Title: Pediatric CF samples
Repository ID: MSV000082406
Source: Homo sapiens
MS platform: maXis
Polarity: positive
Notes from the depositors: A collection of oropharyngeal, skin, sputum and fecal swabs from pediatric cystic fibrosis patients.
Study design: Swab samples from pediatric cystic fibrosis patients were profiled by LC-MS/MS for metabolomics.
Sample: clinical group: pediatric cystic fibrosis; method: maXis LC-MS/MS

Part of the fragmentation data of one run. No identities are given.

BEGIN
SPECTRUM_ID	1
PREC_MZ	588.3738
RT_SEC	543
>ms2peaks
165.017|6
190.998|15
209.007|42
237.001|100
238.004|9
255.012|56
256.020|6
311.076|8
END

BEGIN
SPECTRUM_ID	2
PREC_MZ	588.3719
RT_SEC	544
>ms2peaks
165.015|13
190.996|21
209.006|49
227.017|6
237.002|100
238.007|9
255.013|55
311.074|17
586.446|7
END

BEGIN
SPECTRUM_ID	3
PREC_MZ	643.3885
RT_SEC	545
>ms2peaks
140.071|7
209.153|5
221.007|6
239.020|5
267.012|28
287.234|5
297.275|6
302.184|4
313.016|9
337.102|10
339.295|5
365.136|9
453.222|8
485.316|4
523.351|5
524.362|10
641.461|12
643.392|100
END

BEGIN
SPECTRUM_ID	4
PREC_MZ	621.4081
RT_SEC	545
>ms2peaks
184.072|18
221.006|10
239.022|9
267.085|11
295.208|9
311.219|8
313.231|13
337.103|53
338.107|19
357.258|21
358.257|7
393.204|11
394.208|7
470.298|8
521.275|11
567.263|10
619.436|16
621.407|100
END

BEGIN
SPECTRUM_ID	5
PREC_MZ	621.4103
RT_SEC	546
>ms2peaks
211.022|21
221.010|11
239.019|11
285.022|29
313.233|27
314.235|15
319.186|18
320.194|16
337.103|84
357.265|46
393.197|39
401.274|12
437.221|14
521.268|15
567.287|12
619.436|30
619.475|11
621.409|100
END

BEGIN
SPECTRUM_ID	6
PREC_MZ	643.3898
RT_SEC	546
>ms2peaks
119.080|9
141.168|9
221.003|12
241.106|9
249.008|10
267.017|14
283.009|10
285.022|16
295.005|8
297.278|12
310.996|20
325.197|10
337.102|22
338.114|8
523.363|14
524.375|10
641.462|18
643.391|100
END

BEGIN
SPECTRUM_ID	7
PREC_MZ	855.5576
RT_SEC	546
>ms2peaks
133.086|14
177.113|9
184.078|29
195.126|10
274.188|9
283.256|8
299.198|8
323.081|10
329.217|8
337.111|8
436.317|8
535.315|8
545.345|8
551.314|10
552.317|10
853.450|21
853.551|29
855.555|100
END

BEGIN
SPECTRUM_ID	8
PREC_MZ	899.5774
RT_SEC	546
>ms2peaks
119.092|9
133.083|17
147.128|8
150.094|8
176.099|9
275.155|8
283.261|17
284.274|9
291.227|10
306.861|7
343.186|9
496.850|9
555.335|17
587.530|8
878.626|8
897.486|8
897.532|8
899.584|100
END

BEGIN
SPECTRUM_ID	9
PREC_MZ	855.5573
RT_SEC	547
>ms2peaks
177.111|11
184.077|12
223.097|9
227.128|19
283.170|14
283.263|28
327.176|8
327.200|9
349.262|9
365.135|10
464.335|11
545.351|11
551.305|10
571.393|10
853.452|16
853.550|25
853.608|9
855.547|100
END

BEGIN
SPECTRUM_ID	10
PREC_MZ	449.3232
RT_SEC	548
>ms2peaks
109.099|7
122.104|7
145.099|7
147.116|9
149.140|7
161.096|8
173.134|11
197.137|6
205.194|6
227.178|6
230.134|7
231.171|6
274.264|7
316.232|8
413.336|11
417.329|6
446.230|6
449.323|100
END

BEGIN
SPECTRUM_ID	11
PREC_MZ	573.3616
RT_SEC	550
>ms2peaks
121.103|9
133.065|9
165.017|12
167.034|8
171.030|10
183.026|9
207.105|9
211.023|22
231.059|10
239.017|37
240.020|9
257.028|100
259.032|7
313.279|8
337.105|14
393.201|9
571.343|19
571.402|23
END

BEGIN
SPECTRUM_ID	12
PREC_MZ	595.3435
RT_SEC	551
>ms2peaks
135.115|1
165.018|1
184.030|1
239.156|1
257.027|1
258.032|2
259.029|1
265.256|1
465.206|4
466.210|2
483.214|3
493.275|2
521.271|2
522.274|1
539.280|23
540.285|6
593.329|1
595.343|100
END

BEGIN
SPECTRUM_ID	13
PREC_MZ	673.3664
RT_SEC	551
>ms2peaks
163.080|5
227.121|3
311.052|3
345.191|3
379.206|4
407.203|47
408.200|10
409.215|3
483.355|4
487.168|5
499.246|5
543.234|5
544.231|3
617.306|11
618.308|3
619.309|3
671.502|6
673.366|100
END

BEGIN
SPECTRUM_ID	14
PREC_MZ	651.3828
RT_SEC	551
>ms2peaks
207.005|28
232.984|17
250.993|8
261.053|6
269.003|5
278.989|100
279.993|11
296.996|22
335.051|17
337.103|82
338.112|10
353.061|7
404.363|5
409.126|13
477.350|5
629.213|5
648.426|5
649.452|11
END

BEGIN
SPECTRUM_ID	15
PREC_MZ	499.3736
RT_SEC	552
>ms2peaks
86.097|4
95.088|5
108.088|5
127.077|5
147.119|4
167.147|6
183.033|5
190.136|4
195.063|7
195.097|6
211.129|6
229.149|5
341.247|5
381.282|6
483.372|6
496.341|4
497.353|27
499.376|100
END

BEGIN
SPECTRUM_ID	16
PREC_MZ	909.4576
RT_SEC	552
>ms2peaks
119.090|4
133.086|5
172.124|5
183.220|4
213.107|4
337.100|4
382.266|5
394.171|5
435.229|4
438.325|6
459.396|5
593.331|4
595.344|100
596.344|24
597.348|8
673.371|5
905.579|5
907.706|5
END

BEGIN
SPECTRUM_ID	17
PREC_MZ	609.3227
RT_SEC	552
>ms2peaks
141.089|10
161.129|9
171.115|11
207.097|11
283.257|11
327.204|9
452.240|10
477.360|11
497.193|13
549.417|9
551.281|25
553.263|10
554.268|14
555.261|15
600.937|8
607.343|100
607.463|16
609.326|70
END

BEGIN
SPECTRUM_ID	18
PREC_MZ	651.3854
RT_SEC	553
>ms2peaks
133.083|8
204.986|7
207.002|29
232.982|8
250.993|35
263.064|8
278.990|100
279.995|11
297.001|10
325.199|8
335.052|21
337.104|97
338.105|10
353.061|15
354.068|10
409.127|10
649.403|9
649.437|7
END

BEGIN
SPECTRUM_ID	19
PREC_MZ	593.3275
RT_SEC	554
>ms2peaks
89.060|7
97.102|8
200.134|6
211.024|9
239.024|25
257.030|67
258.029|12
332.728|7
407.134|8
419.201|7
465.210|10
519.260|7
537.263|35
538.263|14
539.281|14
590.441|6
591.400|26
593.325|100
END

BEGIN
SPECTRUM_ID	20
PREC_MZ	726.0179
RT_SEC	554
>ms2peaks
115.072|28
117.091|92
137.106|27
157.127|28
175.133|71
186.124|43
215.143|45
233.176|100
244.165|49
273.186|34
291.217|72
313.196|26
389.254|55
621.429|40
723.381|40
723.475|60
724.391|33
724.468|28
END

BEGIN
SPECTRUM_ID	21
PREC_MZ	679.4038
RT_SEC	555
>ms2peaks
89.057|3
129.073|4
133.102|4
167.184|3
177.110|4
279.124|4
281.118|5
329.213|3
337.102|33
338.108|6
365.136|63
366.149|13
367.267|3
554.372|3
623.337|11
677.394|7
677.451|9
679.404|100
END

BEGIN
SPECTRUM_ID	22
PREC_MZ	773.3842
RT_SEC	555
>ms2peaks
157.124|7
184.074|49
233.227|11
249.098|7
315.098|10
342.301|7
365.152|7
419.083|7
487.172|16
576.494|7
646.395|8
699.319|7
717.330|12
739.418|7
770.482|7
770.583|8
771.503|17
773.390|100
END

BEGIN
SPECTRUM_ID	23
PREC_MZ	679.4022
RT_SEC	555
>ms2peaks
117.088|2
199.138|4
309.270|3
337.104|19
338.109|4
365.134|40
366.143|12
437.206|2
498.457|2
537.483|3
538.486|3
549.258|3
567.292|3
623.332|8
624.328|3
677.390|5
677.454|8
679.402|100
END

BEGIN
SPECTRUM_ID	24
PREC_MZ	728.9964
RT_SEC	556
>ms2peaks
115.077|13
157.103|14
175.135|13
186.121|26
233.170|19
244.162|14
331.205|13
389.252|18
447.291|28
505.338|17
563.367|16
725.549|23
726.032|15
726.464|18
726.549|14
727.034|17
727.450|13
729.000|100
END

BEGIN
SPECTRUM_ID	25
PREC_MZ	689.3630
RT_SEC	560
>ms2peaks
121.097|9
169.023|7
197.008|8
237.074|8
321.138|8
423.205|10
479.259|40
479.323|8
480.261|10
497.221|7
497.271|37
498.270|19
505.338|14
549.486|14
633.300|13
687.416|38
687.505|27
689.362|100
END

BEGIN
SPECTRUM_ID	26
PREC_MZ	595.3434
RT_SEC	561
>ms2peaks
107.072|5
113.063|4
133.085|6
147.119|4
164.151|4
206.191|4
239.151|4
258.035|4
265.210|4
265.254|4
309.275|17
319.219|5
465.204|8
483.209|6
539.288|12
540.297|5
593.471|4
595.341|100
END

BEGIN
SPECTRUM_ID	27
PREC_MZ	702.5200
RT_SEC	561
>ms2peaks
99.078|8
117.089|10
133.085|8
175.132|10
184.073|100
339.288|14
340.291|9
465.333|6
483.341|9
523.444|7
524.429|7
540.463|58
541.464|14
561.526|13
687.485|11
699.475|21
700.443|8
702.527|18
END

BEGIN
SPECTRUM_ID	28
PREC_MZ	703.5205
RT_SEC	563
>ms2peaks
157.124|11
175.131|18
184.074|100
185.076|9
233.174|11
331.224|13
339.284|23
365.138|9
369.089|12
540.457|41
541.466|24
563.536|11
687.479|13
700.439|11
701.359|14
701.444|15
701.497|12
701.551|15
END

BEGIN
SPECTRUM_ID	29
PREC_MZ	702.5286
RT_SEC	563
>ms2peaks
99.077|11
175.135|23
184.072|100
185.075|13
233.173|20
244.165|11
339.289|33
351.071|12
364.264|16
540.457|38
542.444|21
561.522|10
585.411|23
621.422|10
679.450|10
687.495|10
699.454|13
700.440|13
END

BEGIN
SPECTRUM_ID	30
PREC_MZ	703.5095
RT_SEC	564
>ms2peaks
115.075|11
116.079|10
184.072|100
185.068|9
191.128|8
233.170|16
271.260|9
339.283|19
351.073|9
365.128|9
377.321|10
425.143|9
425.299|8
541.465|10
585.412|28
689.467|9
701.461|16
703.501|27
END
